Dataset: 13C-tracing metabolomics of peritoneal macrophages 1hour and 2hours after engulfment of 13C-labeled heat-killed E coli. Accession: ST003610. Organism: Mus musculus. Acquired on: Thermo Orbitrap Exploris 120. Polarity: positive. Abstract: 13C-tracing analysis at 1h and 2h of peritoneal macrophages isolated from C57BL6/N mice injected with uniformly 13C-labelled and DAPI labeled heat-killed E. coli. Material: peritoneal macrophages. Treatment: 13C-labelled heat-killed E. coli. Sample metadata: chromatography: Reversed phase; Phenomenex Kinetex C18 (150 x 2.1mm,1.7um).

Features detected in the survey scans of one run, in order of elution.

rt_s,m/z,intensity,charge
184,535.400,1.7e5,2
184,619.310,1.4e5,1
184,464.831,1.0e5,2
184,537.878,8.4e4,-
184,925.271,7.6e4,-
184,462.353,1.4e5,2
185,344.262,1.6e6,1
185,406.329,9.4e4,-
185,99.056,1.2e6,-
185,128.118,7.7e5,-
185,87.092,6.4e5,-
185,97.076,5.9e5,-
185,153.114,5.2e5,1
185,111.092,4.5e5,-
185,151.098,3.6e5,-
185,167.129,3.4e5,1
185,101.035,3.3e5,-
185,138.103,2.4e5,-
185,155.129,2.3e5,-
185,140.118,2.2e5,-
185,113.108,1.8e5,-
185,152.118,1.8e5,-
185,114.103,1.4e5,-
185,150.103,1.3e5,-
185,163.098,4.8e5,-
185,123.079,3.4e5,-
185,136.087,2.5e5,-
185,513.387,1.7e5,2
185,515.865,8.8e4,2
185,96.068,8.2e4,-
186,560.502,1.1e6,1
186,371.163,9.9e5,1
186,520.509,1.9e5,-
186,429.121,1.3e5,-
186,412.189,9.8e4,-
186,666.588,8.5e4,-
186,553.390,4.3e5,1
186,439.150,2.2e5,1
186,924.271,9.1e4,-
186,538.520,7.6e5,1
